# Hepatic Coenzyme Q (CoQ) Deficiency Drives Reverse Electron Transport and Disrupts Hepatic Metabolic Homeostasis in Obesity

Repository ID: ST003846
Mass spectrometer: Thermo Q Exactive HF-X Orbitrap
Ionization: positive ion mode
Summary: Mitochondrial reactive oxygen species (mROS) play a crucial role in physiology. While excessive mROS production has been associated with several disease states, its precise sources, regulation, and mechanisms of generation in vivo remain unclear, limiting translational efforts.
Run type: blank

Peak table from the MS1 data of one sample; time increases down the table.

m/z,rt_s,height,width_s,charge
236.897,365,2.2e4,80,-
251.186,366,1.6e4,12,-
326.878,366,1.3e4,26,-
140.063,366,8.9e3,10,-
176.983,367,4.3e4,98,-
156.979,367,3.1e4,103,-
145.015,367,2.0e4,30,-
144.951,367,2.0e4,11,-
510.800,367,1.2e4,19,-
136.950,367,1.1e4,19,-
75.101,369,1.0e4,21,-
178.961,370,2.4e4,113,-
474.805,370,1.4e4,67,-
520.333,370,1.1e4,18,-
159.008,372,1.6e4,53,-
115.123,372,1.4e4,67,-
101.116,372,1.4e4,16,-
90.056,373,2.2e4,6,-
142.998,373,1.7e4,38,-
182.165,373,1.7e4,173,-
218.896,373,1.3e4,22,-
215.950,373,1.2e4,27,-
239.223,373,1.1e4,12,-
538.946,374,1.3e4,16,-
302.145,374,1.1e4,18,-
202.000,374,9.2e3,11,-
144.951,376,2.6e4,55,-
449.338,376,1.4e4,44,-
146.948,376,1.1e4,47,-
223.097,376,1.1e4,18,-
188.176,376,1.0e4,15,-
516.816,377,1.8e4,96,-
256.942,377,1.6e4,30,-
187.192,377,1.1e4,27,-
150.113,377,9.4e3,11,-
192.888,378,3.5e4,162,-
416.868,378,3.3e4,165,-
410.852,378,2.9e4,101,-
198.971,378,1.3e4,66,-
227.176,378,1.3e4,18,-
480.904,378,1.2e4,14,-
141.139,378,1.2e4,19,-
158.978,378,1.2e4,13,-
422.862,378,9.7e3,15,-
352.876,380,2.0e4,174,-
299.183,380,1.1e4,29,-
371.197,380,1.1e4,13,-
130.958,380,9.3e3,15,-
322.914,381,1.8e4,32,-
414.932,381,1.5e4,23,-
245.936,381,1.4e4,10,-
480.848,381,1.4e4,19,-
394.887,381,1.3e4,49,-
550.897,381,1.2e4,23,-
303.970,381,1.1e4,16,-
172.097,381,1.1e4,15,-
275.110,383,1.7e4,36,-
136.062,383,1.5e4,12,-
438.893,383,1.4e4,25,-
160.009,383,1.4e4,49,-
158.165,383,1.4e4,34,-
228.984,383,1.3e4,18,-
214.896,384,2.1e4,168,-
146.948,384,1.2e4,65,-
254.938,385,1.1e4,13,-
144.998,385,1.1e4,14,-
114.114,385,9.4e3,17,-
104.960,387,3.1e4,99,-
426.883,387,2.8e4,98,-
206.067,387,1.7e4,155,-
263.911,387,1.6e4,18,-
213.153,387,1.4e4,15,-
287.946,387,1.4e4,17,-
221.967,387,1.2e4,18,-
208.181,387,1.2e4,8,-
187.991,387,1.2e4,10,-
345.003,387,1.1e4,10,-
343.004,387,9.2e3,12,-
145.046,387,8.7e3,19,-
404.917,387,8.0e3,5,-
152.127,388,8.7e3,10,-
236.213,389,8.7e3,9,-
220.895,390,3.1e4,30,-
215.126,390,2.8e4,92,-
145.014,390,2.6e4,25,-
154.947,390,2.2e4,74,-
122.970,390,1.8e4,140,-
222.967,390,1.7e4,29,-
189.998,390,1.6e4,63,-
217.164,390,1.6e4,15,-
318.948,390,1.4e4,13,-
284.868,390,1.3e4,12,-
147.013,390,1.2e4,135,-
160.000,390,1.1e4,10,-
222.893,392,3.1e4,32,-
106.958,392,1.5e4,96,-
115.089,392,1.2e4,28,-
275.945,392,1.0e4,19,-
139.942,392,1.0e4,18,-
173.120,392,7.7e3,14,-
368.841,393,1.8e4,108,-
260.907,393,1.2e4,30,-
161.968,393,1.1e4,11,-
140.062,393,9.4e3,18,-
145.014,395,2.3e4,30,-
182.983,395,1.2e4,5,-
466.981,395,1.2e4,30,-
139.972,396,2.3e4,11,-
144.951,396,2.3e4,19,-
532.847,396,1.3e4,22,-
200.043,396,1.2e4,14,-
187.004,398,1.5e4,58,-
133.080,398,1.1e4,30,-
396.866,398,1.1e4,19,-
299.183,398,1.0e4,31,-
160.017,398,9.2e3,10,-
510.800,399,1.4e4,24,-
75.101,399,1.3e4,118,-
524.813,399,9.3e3,12,-
227.035,400,2.6e4,120,-
432.900,400,1.5e4,59,-
480.848,400,1.2e4,41,-
114.113,400,1.1e4,10,-
440.830,402,2.9e4,51,-
78.956,402,1.5e4,25,-
244.191,402,1.0e4,15,-
115.123,403,1.9e4,50,-
70.066,403,1.7e4,121,-
81.045,403,9.6e3,7,-
76.076,403,9.4e3,22,-
238.192,403,7.3e3,7,-
334.865,405,3.9e4,233,-
141.066,405,1.8e4,17,-
480.822,405,1.5e4,119,-
429.240,405,1.4e4,71,-
94.066,405,1.4e4,87,-
172.146,405,9.6e3,10,-
239.002,406,3.5e4,14,-
402.883,406,3.3e4,111,-
351.100,406,2.4e4,15,-
418.848,406,2.2e4,63,-
456.861,406,2.1e4,144,-
153.074,406,1.3e4,75,-
430.162,406,1.3e4,12,-
359.372,406,1.2e4,29,-
259.061,406,1.0e4,25,-
155.082,406,9.6e3,16,-
138.055,407,1.5e4,24,-
261.077,407,1.4e4,8,-
251.056,407,1.1e4,13,-
257.073,407,1.1e4,12,-
277.072,407,9.9e3,11,-
298.111,407,9.4e3,12,-
401.175,407,8.7e3,5,-
157.123,407,8.6e3,8,-
316.212,409,1.4e4,145,-
546.794,409,1.4e4,47,-
130.098,409,1.2e4,42,-
121.029,409,1.1e4,11,-
251.047,409,8.8e3,10,-
145.097,410,1.6e4,73,-
150.113,410,1.1e4,25,-
114.114,410,1.0e4,19,-
252.929,411,2.1e4,127,-
287.092,411,1.4e4,23,-
116.071,411,1.2e4,39,-
226.108,411,1.1e4,13,-
212.165,411,7.5e3,10,-
289.090,413,1.5e4,6,-
72.082,413,1.5e4,76,-
336.129,413,1.5e4,145,-
284.134,413,1.3e4,13,-
172.989,413,1.1e4,48,-
151.087,413,9.5e3,8,-
422.885,413,9.3e3,20,-
250.949,414,3.6e4,357,-
123.085,414,2.6e4,54,-
399.347,414,1.7e4,68,-
243.134,414,1.7e4,74,-
358.202,414,1.4e4,42,-
171.993,414,1.1e4,38,-
111.056,414,9.6e3,25,-
148.112,414,9.4e3,11,-
156.102,414,8.5e3,17,-
144.919,414,7.2e3,14,-
295.098,415,1.7e4,36,-
211.094,415,1.2e4,12,-
152.127,415,1.1e4,22,-
199.170,415,1.1e4,16,-
277.201,415,1.1e4,5,-
278.106,415,9.6e3,11,-
105.996,415,7.8e3,17,-
486.865,417,2.1e4,76,-
229.155,417,1.5e4,9,-
228.196,417,1.2e4,16,-
206.166,417,1.2e4,24,-
208.939,417,1.0e4,42,-
189.010,418,2.5e4,156,-
196.181,418,1.7e4,73,-
170.118,418,1.5e4,64,-
